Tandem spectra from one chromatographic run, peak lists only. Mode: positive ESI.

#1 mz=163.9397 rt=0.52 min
52.8927:6%; 91.0510:11%; 93.0790:6%; 94.8633:3%; 100.9540:4%; 103.0539:54%; 103.9092:3%; 104.0470:8%; 107.0510:8%; 116.9698:8%; 118.9040:7%; 119.0731:6%; 119.9402:4%; 120.0799:100%; 121.0661:5%; 121.0814:12%; 136.9345:6%; 139.9609:6%; 139.9845:9%; 151.9660:5%; 154.9900:5%; 158.9747:6%

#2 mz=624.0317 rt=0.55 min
393.9687:3%; 455.9866:2%; 475.9914:3%; 477.9876:5%; 540.0041:11%; 558.0138:3%; 622.0288:100%; 624.0302:3%

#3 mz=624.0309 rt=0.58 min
393.9697:2%; 413.9748:2%; 455.9861:2%; 475.9919:3%; 477.9872:5%; 540.0042:12%; 558.0148:3%; 622.0285:100%; 624.0302:2%

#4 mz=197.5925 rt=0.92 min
99.0953:7%; 101.9632:7%; 112.0798:9%; 113.9647:8%; 114.0916:33%; 116.0902:7%; 117.0388:9%; 127.9773:8%; 133.0655:19%; 139.0525:8%; 139.9823:8%; 141.0497:16%; 142.0737:9%; 149.0642:8%; 150.0535:23%; 151.0751:30%; 151.1953:8%; 152.0005:9%; 152.0349:36%; 159.0603:18%; 166.0130:7%; 168.0085:40%; 170.0491:34%; 171.0605:8%; 174.9790:8%; 181.9987:7%; 184.0020:7%; 184.0246:7%; 185.0318:16%; 186.0201:100%; 186.0515:9%; 187.0247:17%; 188.0060:8%; 188.0560:19%; 194.0195:13%; 196.0145:26%

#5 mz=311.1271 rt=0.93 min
96.0809:9%; 114.0909:72%; 133.0639:5%; 141.0494:14%; 142.0151:11%; 149.0588:6%; 150.0562:29%; 151.0528:5%; 152.0374:18%; 158.0609:6%; 159.0600:74%; 160.0638:5%; 168.0076:8%; 170.0495:31%; 186.0213:30%; 188.0575:12%; 196.0148:6%; 197.0933:9%; 198.0436:41%; 198.0936:65%; 199.9983:6%; 203.0459:10%; 204.0297:15%; 206.0695:7%; 206.0977:12%; 208.0991:7%; 216.0540:42%; 217.0547:9%; 234.0653:13%; 281.0926:43%; 282.0972:8%; 283.0929:12%; 297.1099:5%; 299.1046:100%; 300.1041:19%; 301.1054:12%

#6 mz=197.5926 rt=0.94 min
93.9942:15%; 95.0881:11%; 96.0812:18%; 97.9687:11%; 111.9662:12%; 112.0735:23%; 113.9626:13%; 114.0927:19%; 114.9664:14%; 117.0302:12%; 133.0685:16%; 137.9647:11%; 142.0710:32%; 146.9675:14%; 150.0536:12%; 151.0779:27%; 152.0353:37%; 159.0604:24%; 160.0771:11%; 164.9912:12%; 166.0161:11%; 168.0108:95%; 169.0116:13%; 170.0248:30%; 170.0484:22%; 173.9903:16%; 184.0063:19%; 184.0452:11%; 185.0341:17%; 186.0208:100%; 187.0264:13%; 188.0354:23%; 188.0585:12%; 190.0914:13%; 192.9799:11%; 196.0156:30%

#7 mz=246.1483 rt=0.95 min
53.9534:2%; 96.0793:8%; 114.0903:11%; 124.0080:2%; 133.0639:21%; 136.0723:57%; 142.0169:3%; 142.0684:32%; 143.0698:3%; 150.0239:2%; 151.0749:100%; 151.1105:2%; 152.0378:45%; 152.0764:7%; 153.0417:4%; 153.0690:2%; 160.0278:3%; 160.0807:45%; 162.0827:2%; 165.9086:2%; 170.0479:68%; 171.0516:4%; 172.0464:3%; 174.0397:2%; 186.0415:2%; 188.0583:33%; 189.0636:5%; 190.1111:2%; 192.0467:3%; 192.1196:2%; 199.1126:15%; 206.0677:12%

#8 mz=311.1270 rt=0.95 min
96.0787:16%; 114.0905:65%; 115.0928:10%; 141.0498:11%; 150.0219:5%; 150.0573:40%; 152.0379:17%; 158.0652:6%; 159.0601:72%; 168.0085:7%; 170.0113:6%; 170.0488:34%; 186.0208:36%; 188.0598:15%; 189.0598:6%; 197.0954:5%; 198.0421:61%; 198.0937:74%; 203.0478:10%; 204.0305:14%; 206.0709:9%; 206.1001:17%; 207.1090:6%; 216.0532:30%; 234.0624:16%; 280.0982:6%; 281.0944:38%; 282.1012:10%; 283.0947:10%; 284.0999:5%; 285.0857:5%; 297.1069:17%; 298.1066:6%; 299.1046:100%; 300.1101:16%; 301.1073:12%

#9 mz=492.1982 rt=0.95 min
136.0722:8%; 152.0375:10%; 170.0481:10%; 172.0439:100%; 173.0475:8%; 188.0586:10%; 190.0543:79%; 191.0568:9%; 208.0643:41%; 209.0646:7%; 226.0757:7%; 265.1217:31%; 265.9884:21%; 266.0303:21%; 266.1264:8%; 267.0310:9%; 283.0531:4%; 283.1311:55%; 283.9992:18%; 284.0400:52%; 284.1326:14%; 285.0405:6%; 285.1274:73%; 286.0009:4%; 286.1295:22%; 299.1008:8%; 301.1425:29%; 302.0511:68%; 302.1441:9%; 303.0529:6%; 303.1378:92%; 304.1410:14%; 379.1141:50%; 380.1144:12%; 397.1245:35%; 398.1287:8%

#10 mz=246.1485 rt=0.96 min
96.0807:7%; 114.0902:15%; 133.0642:17%; 136.0733:42%; 142.0695:29%; 150.0224:3%; 151.0391:3%; 151.0748:100%; 151.1479:2%; 152.0374:38%; 153.0735:3%; 160.0800:30%; 162.0743:3%; 170.0480:52%; 188.0582:35%; 189.0636:5%; 199.1113:15%; 206.0700:13%

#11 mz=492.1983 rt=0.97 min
152.0363:7%; 170.0483:8%; 172.0434:100%; 173.0480:4%; 188.0584:10%; 190.0540:91%; 191.0573:5%; 206.0679:6%; 208.0640:44%; 263.9939:4%; 265.1203:21%; 265.9869:18%; 266.0303:22%; 266.1253:7%; 267.0306:5%; 282.0021:4%; 283.1321:41%; 283.9962:14%; 284.0413:34%; 284.1364:6%; 285.0421:9%; 285.1278:65%; 285.9976:3%; 286.0409:4%; 286.1302:15%; 301.1422:21%; 302.0512:30%; 302.1436:8%; 303.0540:6%; 303.1371:53%; 304.1431:9%; 379.0694:5%; 379.1140:33%; 380.1171:5%; 397.1240:25%; 398.1276:7%

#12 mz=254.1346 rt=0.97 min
96.0802:19%; 114.0905:45%; 117.0345:3%; 139.9993:4%; 141.0514:18%; 150.0557:40%; 158.0632:8%; 159.0610:53%; 160.0617:3%; 168.0091:29%; 169.0163:4%; 170.0260:67%; 171.0269:4%; 184.0203:10%; 185.0361:17%; 186.0204:100%; 187.0213:11%; 188.0353:30%; 189.0416:3%; 192.0817:3%; 196.0171:13%; 197.0957:3%; 198.0190:3%; 198.0935:22%; 199.9989:10%; 201.0004:3%; 202.0160:4%; 202.0357:6%; 203.0466:24%; 204.0313:50%; 205.0319:3%; 206.0965:6%; 211.0150:4%; 214.0140:8%; 229.0234:4%; 232.0268:4%

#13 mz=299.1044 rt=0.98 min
96.0800:9%; 103.9742:11%; 110.0693:18%; 114.0900:36%; 114.1197:8%; 119.0321:12%; 122.0678:7%; 133.0614:18%; 136.0606:10%; 141.0014:11%; 141.9956:7%; 142.0685:14%; 151.0738:100%; 160.0809:21%; 165.9214:9%; 168.0110:12%; 170.0279:11%; 175.1159:10%; 186.0198:12%; 187.0280:23%; 188.0323:11%; 188.0579:11%; 189.9571:7%; 199.1128:12%; 200.9919:7%; 202.9971:9%; 204.0286:13%; 225.0415:8%; 227.0528:9%; 229.1091:7%; 232.0278:18%; 270.0787:8%; 281.0907:9%; 282.0945:8%; 297.0800:10%; 299.1061:32%

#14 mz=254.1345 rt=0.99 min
96.0809:13%; 112.0760:3%; 114.0908:42%; 115.0930:3%; 139.9972:3%; 141.0500:11%; 142.0141:4%; 149.0580:5%; 150.0555:38%; 156.9945:2%; 158.0615:3%; 159.0603:57%; 168.0098:33%; 169.0137:7%; 170.0258:44%; 171.0289:7%; 184.0271:9%; 185.0343:11%; 186.0211:100%; 187.0238:11%; 188.0362:22%; 189.0360:4%; 196.0164:16%; 197.0957:3%; 198.0941:25%; 200.0002:10%; 201.0507:3%; 202.0363:3%; 203.0461:26%; 204.0304:51%; 205.0325:5%; 206.0964:3%; 211.0164:5%; 214.0145:5%; 229.0226:3%; 232.0256:3%

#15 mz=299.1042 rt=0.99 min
107.0265:12%; 110.0703:20%; 114.0893:25%; 115.0943:22%; 133.0641:42%; 136.0621:26%; 139.0994:14%; 142.0706:35%; 150.9388:15%; 151.0750:100%; 152.0386:47%; 155.0223:14%; 160.0779:29%; 170.0235:17%; 170.0453:52%; 171.0297:14%; 175.1208:15%; 186.0143:23%; 187.0271:25%; 188.0209:17%; 188.0549:39%; 189.0366:16%; 204.0297:20%; 206.0422:17%; 206.0664:18%; 209.1669:13%; 224.1746:16%; 231.0199:15%; 237.9083:14%; 243.1149:12%; 251.0729:16%; 257.2491:21%; 270.0804:14%; 281.0964:27%; 290.1631:14%; 299.1053:31%

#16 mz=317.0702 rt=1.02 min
96.0822:20%; 110.0743:17%; 112.0750:17%; 114.0924:30%; 115.0984:14%; 136.0748:23%; 143.0754:17%; 146.0585:39%; 149.0594:22%; 150.0576:22%; 158.0594:19%; 159.0611:50%; 170.0258:27%; 170.0503:21%; 186.0256:24%; 187.0306:27%; 188.0351:20%; 188.0682:76%; 192.0427:21%; 192.0834:32%; 202.0342:17%; 202.0621:21%; 203.9853:69%; 204.0602:21%; 205.0958:30%; 206.0942:54%; 212.0718:14%; 212.1124:16%; 221.9976:100%; 223.9953:39%; 282.1045:17%; 289.1037:19%; 307.1112:22%; 308.1151:26%; 309.1082:20%; 310.1123:14%

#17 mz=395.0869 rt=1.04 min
114.0908:28%; 127.0212:11%; 136.0712:51%; 152.0544:11%; 157.1083:11%; 167.0602:11%; 169.0161:25%; 172.0414:22%; 186.0202:20%; 187.0260:22%; 188.0176:48%; 188.0487:11%; 202.1518:11%; 206.0270:60%; 208.0644:18%; 224.0359:12%; 226.0834:18%; 244.1698:12%; 252.1016:13%; 261.9861:16%; 266.0718:11%; 268.0501:13%; 280.0236:12%; 280.0870:18%; 281.0926:74%; 282.0999:22%; 283.0939:14%; 283.1331:29%; 285.2165:11%; 294.7106:14%; 298.0975:20%; 299.1059:100%; 299.1806:11%; 300.1069:25%; 330.1761:11%; 347.1861:14%

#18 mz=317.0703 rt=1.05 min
96.0825:17%; 114.0897:32%; 115.0901:14%; 136.0731:27%; 141.0491:23%; 150.0554:21%; 158.0665:14%; 159.0628:75%; 167.0037:13%; 172.0399:13%; 183.0800:34%; 184.0543:23%; 186.0215:32%; 187.0295:20%; 188.0641:16%; 192.0840:13%; 197.0876:19%; 202.1019:18%; 203.9868:75%; 204.9879:22%; 205.0935:29%; 206.0951:98%; 212.0990:18%; 220.0000:18%; 221.9970:100%; 223.9955:41%; 240.0105:17%; 280.0906:36%; 281.0928:16%; 282.1008:56%; 283.0955:17%; 289.1517:15%; 298.0932:27%; 307.1121:48%; 308.1217:14%; 310.1075:13%

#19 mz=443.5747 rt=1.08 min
96.0804:5%; 142.0123:5%; 144.0135:5%; 170.0258:32%; 170.0593:6%; 171.0281:17%; 186.0156:5%; 188.0350:21%; 189.0389:7%; 214.0161:22%; 215.0199:20%; 216.0187:11%; 226.0797:5%; 232.0259:34%; 233.0284:24%; 234.0309:5%; 251.0565:7%; 253.0817:5%; 268.9482:5%; 281.0944:36%; 282.0957:35%; 283.0950:48%; 284.0974:10%; 285.0886:16%; 299.1036:72%; 300.1072:100%; 301.1060:44%; 302.1134:8%; 303.1031:12%; 305.1190:7%; 306.1172:7%; 327.0999:8%; 328.1024:16%; 329.0999:6%; 333.1161:5%; 432.9901:5%

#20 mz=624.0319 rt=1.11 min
331.9536:2%; 393.9695:3%; 413.9749:2%; 455.9856:2%; 475.9914:3%; 477.9886:5%; 540.0040:13%; 558.0142:5%; 622.0287:100%; 624.0327:2%

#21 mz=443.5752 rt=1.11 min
152.0337:10%; 168.0057:9%; 170.0255:24%; 171.0258:10%; 172.0267:11%; 172.0446:14%; 188.0384:21%; 189.0351:10%; 190.0148:7%; 214.0153:35%; 215.0236:27%; 216.0176:9%; 232.0268:33%; 233.0332:11%; 234.0252:10%; 240.0768:7%; 251.0530:14%; 268.9421:7%; 281.0941:36%; 282.0961:56%; 283.0946:37%; 284.0981:17%; 285.0889:8%; 286.0934:9%; 299.1031:94%; 300.1067:100%; 301.1071:44%; 302.1110:8%; 303.1041:19%; 304.1054:10%; 305.1087:8%; 306.1201:7%; 328.1040:26%; 336.0226:10%; 377.0340:7%; 387.0304:11%

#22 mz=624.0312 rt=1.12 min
393.9695:4%; 413.9755:3%; 415.9711:2%; 455.9861:4%; 475.9916:4%; 477.9879:5%; 540.0044:15%; 558.0157:4%; 622.0283:100%; 624.0323:3%

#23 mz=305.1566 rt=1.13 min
96.0793:4%; 112.0587:3%; 114.0897:10%; 133.0633:14%; 134.0586:3%; 142.0688:28%; 144.0674:3%; 150.0250:3%; 151.0742:100%; 152.0383:8%; 152.0778:6%; 153.0445:3%; 153.0731:8%; 154.0364:4%; 159.8884:3%; 160.0789:43%; 160.1126:2%; 162.0740:4%; 170.0481:21%; 171.0494:3%; 172.0424:3%; 188.0585:13%; 189.0630:3%; 190.0522:4%; 190.1098:6%; 199.1128:24%; 200.1127:6%; 206.0685:5%; 210.1168:3%; 246.1482:4%; 247.1512:3%; 265.1209:4%; 266.1296:3%; 283.1316:10%; 301.1412:3%; 305.1553:47%

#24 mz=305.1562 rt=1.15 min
95.0842:4%; 99.0420:4%; 111.8715:4%; 114.0912:15%; 129.1023:4%; 130.0544:5%; 133.0634:13%; 136.9346:4%; 142.0683:17%; 147.1145:6%; 151.0740:62%; 152.0377:16%; 152.0728:7%; 153.0737:15%; 160.0801:49%; 161.8878:4%; 170.0489:22%; 171.0479:5%; 172.0405:8%; 188.0590:13%; 189.0757:7%; 190.1069:4%; 190.8731:4%; 192.1137:11%; 199.1125:17%; 201.1082:6%; 206.0690:12%; 208.0739:5%; 210.1223:5%; 227.1605:4%; 249.1960:5%; 283.1349:5%; 284.1665:5%; 289.1154:4%; 301.1985:4%; 305.1555:100%

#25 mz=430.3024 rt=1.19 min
129.1007:12%; 139.8764:8%; 143.1166:13%; 147.1116:23%; 159.9688:10%; 186.0206:17%; 188.0223:9%; 192.1192:8%; 194.0084:8%; 197.1237:8%; 202.0392:20%; 203.9858:54%; 205.9812:19%; 216.0589:15%; 220.0015:15%; 221.9978:51%; 223.9932:18%; 239.0070:11%; 242.0034:12%; 260.1923:9%; 266.0684:10%; 270.1759:9%; 274.0808:9%; 281.0934:12%; 292.0938:10%; 299.1028:19%; 315.0740:9%; 315.1908:9%; 317.0710:100%; 317.2209:9%; 318.0750:23%; 319.0674:22%; 335.0954:13%; 343.1741:9%; 375.3300:9%; 430.2984:13%

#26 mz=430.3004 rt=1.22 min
130.0874:17%; 130.9718:10%; 143.1146:21%; 147.1120:28%; 152.0542:10%; 161.0164:10%; 172.9823:11%; 173.1339:11%; 181.0399:10%; 183.9237:9%; 186.0238:19%; 202.0312:13%; 202.9933:13%; 203.9864:71%; 204.0610:12%; 204.9872:14%; 205.9844:26%; 206.0278:10%; 209.0891:10%; 214.0534:10%; 221.9964:100%; 223.9930:34%; 224.9981:14%; 251.1452:10%; 281.0869:15%; 299.0992:17%; 315.0829:15%; 317.0693:93%; 317.1277:17%; 317.2183:26%; 318.0735:16%; 319.0699:21%; 336.0908:15%; 339.1355:10%; 400.0344:10%; 430.3042:11%

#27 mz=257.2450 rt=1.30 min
100.9320:10%; 100.9520:12%; 110.0123:14%; 110.9504:12%; 111.9934:10%; 113.9604:10%; 114.0902:22%; 137.9969:10%; 142.0002:11%; 151.0779:13%; 155.9815:12%; 157.9314:10%; 160.9375:13%; 165.0697:13%; 165.9929:12%; 166.0749:12%; 167.0831:18%; 168.0100:37%; 170.0246:100%; 171.0118:12%; 171.0297:17%; 171.0634:11%; 172.0084:14%; 184.9855:12%; 186.0209:70%; 187.0211:12%; 187.0477:10%; 187.9995:12%; 188.0359:51%; 196.0164:32%; 197.0323:11%; 199.9963:11%; 204.0340:18%; 214.0097:16%; 216.9714:10%; 228.1021:12%

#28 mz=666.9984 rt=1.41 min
129.0995:8%; 136.0684:7%; 152.0543:12%; 176.8969:8%; 216.0500:8%; 233.1553:7%; 300.9707:7%; 309.2095:10%; 312.1280:13%; 340.0328:9%; 363.2138:7%; 369.0750:8%; 380.9808:7%; 386.0569:7%; 387.0182:8%; 394.1680:7%; 402.9099:7%; 415.9799:7%; 441.1038:8%; 443.2527:9%; 455.9839:13%; 475.9885:10%; 477.9806:8%; 508.4954:11%; 518.0107:7%; 540.0075:20%; 558.0224:8%; 563.0170:12%; 569.5778:8%; 582.0206:12%; 582.9286:8%; 602.0245:9%; 603.0399:8%; 621.8354:8%; 622.0266:100%; 623.0262:7%

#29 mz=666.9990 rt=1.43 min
135.0246:6%; 136.0567:8%; 157.1106:6%; 201.9906:6%; 268.9814:6%; 271.9431:6%; 279.1293:8%; 299.1080:6%; 321.0084:7%; 331.9556:10%; 334.9425:6%; 367.7473:6%; 383.8495:7%; 384.1105:6%; 396.8958:7%; 399.0331:6%; 411.9937:6%; 424.7845:8%; 456.5290:10%; 477.9939:8%; 496.9480:7%; 520.0015:8%; 540.0046:14%; 540.0601:6%; 540.9844:6%; 574.9559:6%; 582.0206:7%; 593.0119:7%; 602.0255:11%; 602.0689:8%; 622.0283:100%; 622.1528:6%; 623.0323:17%; 623.1349:6%; 624.0354:8%; 642.8333:7%

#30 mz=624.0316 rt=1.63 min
393.9694:3%; 455.9860:3%; 475.9912:3%; 477.9878:5%; 540.0044:13%; 558.0148:4%; 622.0286:100%; 624.0311:2%

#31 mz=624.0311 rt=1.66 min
393.9694:3%; 413.9757:2%; 455.9849:3%; 475.9915:3%; 477.9878:5%; 540.0045:12%; 558.0143:4%; 622.0287:100%; 624.0305:3%

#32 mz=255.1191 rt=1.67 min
51.9543:7%; 96.0499:6%; 109.9851:6%; 111.9829:6%; 115.0985:6%; 115.9638:6%; 123.0778:8%; 150.9557:7%; 152.0714:6%; 158.0987:7%; 164.8884:6%; 165.0645:6%; 167.0864:12%; 168.0079:24%; 170.0255:100%; 171.0279:17%; 171.1205:7%; 179.8569:8%; 179.9262:10%; 181.0797:7%; 183.9117:7%; 185.0142:10%; 185.8778:6%; 186.0196:15%; 188.0350:40%; 195.9066:7%; 196.0202:7%; 199.0828:6%; 199.9953:11%; 204.0311:9%; 205.0363:6%; 212.0224:6%; 214.0167:8%; 216.0515:6%; 228.0840:7%; 232.8427:6%

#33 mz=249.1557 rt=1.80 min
98.0572:8%; 115.8825:14%; 115.9584:15%; 115.9767:13%; 119.0515:7%; 130.0816:8%; 133.1005:9%; 133.9715:9%; 136.0725:100%; 136.9741:9%; 137.0765:9%; 137.8432:8%; 140.1210:13%; 144.9957:7%; 145.0627:7%; 147.0397:7%; 156.9811:8%; 157.0184:10%; 163.9759:8%; 170.0432:9%; 170.1366:7%; 179.1246:8%; 183.0110:7%; 190.9253:7%; 193.0819:9%; 194.9370:8%; 202.0302:7%; 202.0641:7%; 205.0703:8%; 205.9765:8%; 209.0747:7%; 211.0020:7%; 211.1522:7%; 223.0598:8%; 223.9959:8%; 224.9936:8%

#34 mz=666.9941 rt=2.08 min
130.0793:12%; 136.0613:10%; 152.0517:11%; 165.0237:9%; 186.9281:9%; 199.8520:11%; 217.0797:10%; 218.1529:11%; 224.0107:9%; 244.0079:14%; 246.9449:12%; 265.9840:11%; 267.9521:9%; 276.1814:12%; 294.9014:11%; 309.9475:11%; 331.2060:10%; 331.9661:9%; 359.2093:12%; 409.2507:11%; 444.0524:9%; 452.8541:9%; 456.0025:9%; 457.9699:9%; 457.9997:10%; 463.4095:11%; 518.0153:9%; 540.0050:20%; 578.9904:10%; 602.0224:31%; 603.0155:18%; 620.1860:10%; 622.0273:100%; 623.0380:16%; 624.0184:11%; 647.4782:9%

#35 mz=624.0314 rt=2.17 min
393.9695:3%; 413.9755:2%; 415.9717:2%; 455.9860:2%; 475.9921:3%; 477.9873:4%; 540.0045:12%; 558.0133:4%; 622.0289:100%; 624.0310:2%

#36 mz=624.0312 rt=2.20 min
393.9697:3%; 413.9749:2%; 455.9860:3%; 475.9925:3%; 477.9878:5%; 540.0038:12%; 558.0149:3%; 622.0286:100%; 624.0322:2%

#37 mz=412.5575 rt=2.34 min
102.0533:4%; 119.0486:5%; 129.1015:33%; 130.0851:11%; 136.0751:100%; 137.0779:8%; 142.0858:4%; 143.0794:5%; 147.1123:14%; 155.1167:22%; 157.1321:11%; 172.1438:6%; 181.1320:7%; 183.1117:8%; 185.1278:18%; 187.1068:26%; 193.0959:38%; 194.0996:5%; 200.1392:5%; 215.1018:5%; 221.0899:10%; 240.1337:7%; 243.1816:8%; 251.1018:6%; 256.1647:10%; 258.1437:23%; 276.1546:11%; 279.0965:13%; 295.2116:8%; 296.1971:6%; 313.2220:7%; 336.1174:12%; 375.2206:8%; 384.2594:16%; 385.2590:4%; 407.1523:4%

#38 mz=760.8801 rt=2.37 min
102.0546:5%; 130.0485:5%; 141.1013:14%; 169.0966:42%; 195.0752:15%; 213.0857:21%; 240.1333:39%; 241.0806:16%; 241.1374:7%; 258.1446:7%; 259.0922:19%; 298.1384:9%; 311.1693:13%; 316.1117:10%; 324.1173:9%; 332.1430:9%; 337.1872:6%; 342.1287:100%; 343.1309:19%; 360.1385:27%; 408.2220:15%; 413.1649:51%; 414.1696:10%; 426.2317:8%; 431.1763:24%; 444.2434:26%; 445.2481:8%; 479.2582:9%; 541.2966:13%; 545.7969:11%; 546.2994:9%; 599.2650:6%; 612.3328:23%; 613.3356:8%; 670.2958:5%; 683.3675:5%

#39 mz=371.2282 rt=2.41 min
114.0887:19%; 120.0813:25%; 128.0204:13%; 129.1023:20%; 133.0850:100%; 141.0992:11%; 147.1120:12%; 158.0906:12%; 175.1167:16%; 177.1112:16%; 183.1488:15%; 185.1259:18%; 186.1226:11%; 187.1451:18%; 193.7738:11%; 201.1242:12%; 213.1058:11%; 215.0849:15%; 215.1356:16%; 220.1488:13%; 224.0621:12%; 226.1286:11%; 232.9256:15%; 239.1554:12%; 253.0840:11%; 253.1667:15%; 258.1511:12%; 272.0621:11%; 272.1310:20%; 296.2147:11%; 303.2046:11%; 307.9920:16%; 324.1239:11%; 334.1039:11%; 358.1851:12%; 359.2484:11%

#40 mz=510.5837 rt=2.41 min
102.0544:33%; 110.0716:63%; 119.0480:15%; 129.0645:20%; 136.0750:100%; 154.0604:13%; 155.0874:18%; 157.1329:12%; 158.0928:21%; 164.1192:13%; 173.0950:21%; 175.1193:47%; 181.1084:13%; 201.0869:23%; 201.1249:15%; 209.1013:27%; 215.1367:24%; 227.1034:19%; 238.1274:11%; 248.1176:23%; 249.1132:13%; 258.1090:16%; 266.1245:32%; 267.1250:12%; 269.1247:18%; 287.1345:42%; 304.1637:18%; 337.1583:16%; 337.1982:18%; 365.1917:31%; 394.1835:16%; 395.1628:15%; 417.2430:26%; 436.2276:18%; 488.2801:41%; 489.2862:23%

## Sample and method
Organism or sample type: Homo sapiens
Acquired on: maXis
Study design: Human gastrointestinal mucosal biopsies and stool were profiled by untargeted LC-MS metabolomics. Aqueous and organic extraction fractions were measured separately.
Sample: material: gastrointestinal mucosal biopsy or stool; method: organic extract, maXis
Dataset: Human dataset
